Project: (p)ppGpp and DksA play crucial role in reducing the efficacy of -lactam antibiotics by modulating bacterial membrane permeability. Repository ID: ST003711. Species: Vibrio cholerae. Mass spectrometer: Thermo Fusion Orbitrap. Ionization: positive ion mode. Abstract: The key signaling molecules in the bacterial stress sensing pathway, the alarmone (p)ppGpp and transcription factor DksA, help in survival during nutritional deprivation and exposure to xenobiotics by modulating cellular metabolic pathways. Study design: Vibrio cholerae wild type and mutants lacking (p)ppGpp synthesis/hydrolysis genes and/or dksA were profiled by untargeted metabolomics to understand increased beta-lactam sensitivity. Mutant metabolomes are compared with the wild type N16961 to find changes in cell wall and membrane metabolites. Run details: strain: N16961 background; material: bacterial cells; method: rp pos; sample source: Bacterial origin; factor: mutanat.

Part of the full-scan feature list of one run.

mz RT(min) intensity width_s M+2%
141.0907 0.10 1.0e4 11 -
207.1591 0.10 4.5e3 7 -
267.1955 0.13 4.2e3 14 -
132.1020 0.16 5.9e3 21 -
115.0386 0.16 5.8e3 18 -
267.2320 0.16 4.2e3 21 -
161.1173 0.19 3.3e3 16 -
107.0010 0.19 3.2e3 9 -
159.0132 0.25 3.4e3 12 -
217.1587 0.25 2.6e3 12 -
374.1031 0.28 8.7e3 23 -
163.1482 0.28 4.7e3 28 -
113.9638 0.28 4.5e3 14 -
229.1435 0.28 4.0e3 23 -
138.0551 0.28 3.6e3 14 -
130.9650 0.31 1.2e4 7 -
594.1583 0.31 6.2e3 23 -
236.2090 0.31 4.1e3 9 -
220.1777 0.31 2.6e3 19 -
207.2108 0.34 5.4e3 16 -
191.1795 0.34 3.8e3 23 -
218.1832 0.34 2.6e3 12 -
158.0812 0.37 2.8e3 11 -
163.0754 0.40 3.3e3 21 -
139.0391 0.40 3.3e3 11 -
146.9740 0.43 4.8e3 14 -
203.1431 0.43 4.0e3 11 -
159.0652 0.46 5.4e3 23 -
129.0547 0.49 6.5e3 12 -
441.2977 0.60 3.0e4 5 -
185.1149 0.60 2.9e4 11 -
157.0839 0.60 1.8e4 16 -
193.1198 0.60 1.3e4 14 -
150.1125 0.69 2.9e4 5 -
90.0551 0.69 2.9e4 5 -
147.0765 0.72 3.1e4 7 -
449.1136 0.72 2.7e4 39 -
320.1453 0.72 1.5e4 7 -
194.1023 0.72 1.2e4 12 -
119.0856 0.72 1.1e4 25 -
104.0707 0.72 1.1e4 12 -
302.0636 0.75 1.5e4 7 -
589.0444 0.75 7.7e3 16 -
129.0659 0.75 6.1e3 27 -
207.0975 0.78 3.2e4 9 -
100.0758 0.78 2.2e4 7 -
405.0096 0.78 1.7e4 18 -
244.0792 0.78 1.2e4 7 -
706.0660 0.78 9.9e3 7 -
485.0643 0.78 9.8e3 9 -
113.0234 0.78 8.7e3 9 -
187.0002 0.78 6.9e3 11 -
237.1847 0.78 5.0e3 69 -
345.0645 0.81 3.5e4 5 -
344.5907 0.81 3.4e4 5 -
70.0653 0.81 3.3e4 9 -
261.0370 0.81 2.9e4 7 -
144.0656 0.81 2.6e4 9 -
276.1190 0.81 2.6e4 5 -
127.0390 0.81 2.3e4 9 -
293.0980 0.81 2.3e4 5 -
576.0740 0.81 2.2e4 9 -
204.0866 0.81 2.2e4 11 -
97.0285 0.81 2.1e4 9 -
145.0496 0.81 2.0e4 9 -
233.1497 0.81 1.8e4 11 -
85.0286 0.81 1.5e4 9 -
684.2556 0.81 1.5e4 7 -
176.0918 0.81 1.4e4 11 -
141.0910 0.81 1.3e4 11 -
137.0809 0.81 1.3e4 7 -
173.0920 0.81 1.3e4 7 -
450.0187 0.81 9.5e3 18 -
206.1023 0.81 9.0e3 14 -
191.1026 0.81 8.9e3 9 -
143.0816 0.81 8.3e3 12 -
195.1380 0.81 4.7e3 19 -
253.2526 0.81 4.6e3 16 -
119.0165 0.84 2.0e4 7 -
159.0628 0.84 1.3e4 7 -
851.2639 0.84 1.0e4 12 -
183.1014 0.84 9.2e3 12 -
158.0812 0.84 7.4e3 21 -
119.0703 0.84 6.8e3 12 -
558.0635 0.84 6.5e3 9 -
109.0649 0.84 5.1e3 18 -
84.0809 0.84 5.0e3 12 -
193.1219 0.84 4.6e3 12 -
175.1329 0.84 4.6e3 37 -
179.1067 0.84 3.9e3 14 -
165.0910 0.87 3.5e4 39 -
194.1176 0.87 1.6e4 37 -
642.0822 0.87 7.2e3 11 -
123.0805 0.87 5.3e3 28 -
604.0428 0.90 1.8e4 12 -
217.0319 0.90 1.8e4 7 -
141.0910 0.90 9.9e3 16 -
702.0205 0.90 7.2e3 7 -
225.1847 0.90 6.2e3 34 -
211.2057 0.90 5.6e3 28 -
